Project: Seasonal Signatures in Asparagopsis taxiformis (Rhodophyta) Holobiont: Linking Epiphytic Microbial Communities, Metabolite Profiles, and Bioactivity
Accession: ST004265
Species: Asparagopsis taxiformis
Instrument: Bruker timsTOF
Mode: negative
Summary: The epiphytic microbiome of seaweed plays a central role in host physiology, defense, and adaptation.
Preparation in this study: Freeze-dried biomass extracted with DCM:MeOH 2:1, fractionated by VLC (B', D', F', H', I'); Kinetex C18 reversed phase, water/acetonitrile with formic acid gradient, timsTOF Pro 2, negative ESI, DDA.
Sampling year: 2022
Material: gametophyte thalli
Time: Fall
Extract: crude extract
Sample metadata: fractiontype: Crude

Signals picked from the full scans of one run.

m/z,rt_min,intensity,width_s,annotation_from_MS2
429.2475,8.37,3.6e3,60,
434.3089,8.45,4.1e3,5,
241.2175,8.47,1.2e5,8,
465.3139,8.47,5.2e4,13,
279.2332,8.54,8.7e4,8,
353.3063,8.54,2.8e4,8,
301.2174,8.54,5.3e3,14,
624.9642,8.54,3.7e3,11,
739.2327,8.56,8.0e3,8,
679.2118,8.56,6.4e3,8,
649.3800,8.56,5.8e3,5,
715.1880,8.56,4.9e3,8,
717.1846,8.56,3.6e3,8,
786.8371,8.66,8.0e3,7,
800.8972,8.66,6.1e3,19,
824.8102,8.66,3.7e3,8,
439.3067,8.68,1.6e4,10,
764.9209,8.68,4.8e3,21,
484.3059,8.70,3.9e4,7,
525.3433,8.70,5.3e3,30,
477.3044,8.73,2.2e4,6,
267.2332,8.77,3.7e4,11,
351.2910,8.77,1.7e4,7,
352.3226,8.77,1.5e4,6,
306.1997,8.77,1.3e4,33,
412.3433,8.77,1.3e4,6,
334.3118,8.77,4.2e3,6,
355.0570,8.80,4.7e3,25,
341.2702,8.80,3.9e3,6,
534.3031,8.82,2.1e4,5,
579.3743,8.82,4.7e3,8,
519.3559,8.82,4.5e3,10,
350.3067,8.84,4.4e3,16,
428.3388,8.84,4.4e3,8,
479.3204,8.89,4.2e4,6,
695.4235,8.92,5.9e3,6,
561.4381,8.94,5.8e3,8,
295.2261,8.94,4.7e3,7,
255.2334,8.97,2.4e6,8,
585.5290,8.97,3.0e4,8,
323.2211,8.97,6.0e3,7,
729.6256,8.97,5.8e3,8,
337.2365,8.97,4.4e3,7,
467.2319,8.97,4.4e3,78,
491.3205,8.97,4.2e3,8,
345.0722,8.97,3.3e3,7,
667.4105,9.02,5.2e3,7,
443.2424,9.05,3.9e4,59,
493.3360,9.05,1.3e4,7,
446.2420,9.05,5.4e3,56,
303.2335,9.10,5.0e3,10,
281.2491,9.16,5.5e5,9,
655.4223,9.16,1.4e5,7,
691.3986,9.16,3.7e4,6,C39H60ClO8-
611.5449,9.16,9.5e3,9,
814.9133,9.16,4.3e3,8,
778.9374,9.16,3.7e3,9,
331.0572,9.16,3.7e3,7,
295.2646,9.19,1.7e4,11,
563.3986,9.19,5.5e3,11,
658.2777,9.23,1.8e4,20,
529.4223,9.23,4.5e3,11,
604.4262,9.23,3.7e3,6,
737.4512,9.26,1.1e5,8,
700.3247,9.26,4.2e4,31,
695.3123,9.26,2.5e4,8,
672.2933,9.26,1.7e4,22,
476.2764,9.26,3.7e3,31,
686.3089,9.29,5.8e4,29,
681.2966,9.29,9.0e3,8,
516.2885,9.29,8.0e3,29,
676.2795,9.29,3.3e3,31,
126.9051,9.32,8.7e5,71,
269.2491,9.32,1.2e5,17,
288.7790,9.32,6.4e4,19,
782.8873,9.32,3.5e4,9,
763.4672,9.32,3.3e4,8,
818.8639,9.32,2.6e4,11,
290.7761,9.32,2.3e4,15,
910.7989,9.32,9.4e3,9,
822.8584,9.32,7.5e3,11,
828.8926,9.32,6.8e3,13,
529.0784,9.32,6.1e3,11,
640.3035,9.32,6.0e3,29,
469.2875,9.32,4.9e3,50,
786.8832,9.32,4.0e3,11,
531.0759,9.32,3.9e3,11,
830.8902,9.32,3.7e3,13,
656.9904,9.32,3.7e3,22,
496.2822,9.32,3.4e3,27,
843.3932,9.35,4.0e3,7,
845.3931,9.35,4.0e3,7,
307.2650,9.35,3.7e3,13,
925.3412,9.38,8.2e3,7,
789.4830,9.38,4.4e3,7,
407.2657,9.41,1.1e5,59,
577.4146,9.41,8.6e3,13,
467.2870,9.44,3.5e4,51,
839.4986,9.44,2.7e4,7,
445.2398,9.44,1.7e4,58,
599.5440,9.44,3.4e3,15,
172.9107,9.48,2.0e4,35,
453.2712,9.51,2.7e4,38,
395.3899,9.51,3.6e3,37,
1001.3708,9.54,1.0e4,7,
691.4557,9.54,3.5e3,9,
591.4306,9.57,3.0e4,9,
242.1767,9.57,2.4e4,11,C13H24NO3-
765.4832,9.60,1.3e6,7,
239.0603,9.60,8.9e3,13,
165.0411,9.63,3.5e3,13,
791.4991,9.66,4.7e4,6,
157.1236,9.66,1.5e4,15,
575.4358,9.66,8.5e3,6,
295.2649,9.69,1.2e5,9,
567.3913,9.69,1.5e4,9,
953.3725,9.69,1.1e4,8,
659.2817,9.69,9.7e3,11,
841.5145,9.69,8.4e3,8,
625.5599,9.69,3.7e3,9,
561.4198,9.72,1.9e4,8,
223.0289,9.72,9.2e3,9,
328.2863,9.72,4.3e3,15,
720.2949,9.76,5.4e3,15,
605.4466,9.79,6.2e3,11,
784.9003,9.79,4.7e3,9,
820.8785,9.79,3.6e3,8,
779.4986,9.82,1.6e4,8,
616.4630,9.82,3.6e3,8,
667.4223,9.85,1.2e4,6,
575.4357,9.88,5.2e4,7,
283.2647,9.91,1.2e6,9,
613.5603,9.91,3.0e4,9,
757.6555,9.91,4.9e3,7,
693.4721,9.94,1.2e4,7,
351.2035,9.94,4.0e3,127,
793.5144,10.01,2.4e5,8,
658.2779,10.01,4.2e4,11,
672.2936,10.01,2.5e4,11,
488.2576,10.01,4.9e3,11,
612.2728,10.01,3.8e3,11,
288.7790,10.04,5.3e4,11,
290.7761,10.04,1.6e4,13,
309.2805,10.04,1.0e4,9,
819.5295,10.04,8.9e3,6,
800.8542,10.04,8.3e3,8,
836.8298,10.04,7.1e3,9,
196.8430,10.04,5.8e3,34,
332.2968,10.04,3.8e3,19,
198.8401,10.04,3.6e3,24,
804.8481,10.04,3.4e3,8,
549.0420,10.04,3.3e3,8,
686.3091,10.07,6.6e4,19,
700.3246,10.07,3.9e4,19,
719.4869,10.07,9.9e3,8,
802.8511,10.07,8.9e3,8,
838.8268,10.07,8.7e3,8,
840.8250,10.07,4.0e3,8,
589.4514,10.10,7.8e3,9,
162.9826,10.13,6.3e3,6,
627.2746,10.13,3.8e3,13,
832.3232,10.13,3.5e3,41,
441.2629,10.20,5.1e3,45,
626.2714,10.23,1.3e4,15,
451.2936,10.23,1.2e4,113,
456.2741,10.23,1.1e4,6,
341.0047,10.23,5.6e3,13,
653.5370,10.23,4.1e3,70,
405.2866,10.26,8.5e3,73,
670.5090,10.32,6.5e3,9,
720.2945,10.32,5.8e3,9,
328.2858,10.32,4.5e3,11,
407.3531,10.35,7.3e3,8,
326.2706,10.35,6.3e3,13,
631.4613,10.35,3.5e3,17,
392.3121,10.35,3.4e3,68,
375.2939,10.38,9.1e4,73,
522.3929,10.38,1.1e4,110,
216.8331,10.38,3.9e3,129,
821.5458,10.42,1.3e4,9,
655.4221,10.42,9.0e3,11,
657.4763,10.45,1.4e4,9,
297.2804,10.45,6.2e3,9,
365.2654,10.48,4.8e3,47,
683.4924,10.48,4.4e3,8,
339.3022,10.51,9.2e3,6,
297.0477,10.51,3.9e3,9,
389.3095,10.54,2.3e5,70,
833.3661,10.54,9.8e3,8,
329.2886,10.57,1.2e5,38,
645.4776,10.57,5.3e4,8,
736.2898,10.57,7.3e3,9,
815.5888,10.57,6.2e3,21,
344.2810,10.57,6.0e3,23,
750.3049,10.57,5.5e3,9,
569.3296,10.57,4.4e3,32,
726.2604,10.57,4.2e3,6,
419.1517,10.57,3.8e3,47,
801.5737,10.57,3.4e3,23,
509.3621,10.60,1.5e5,68,
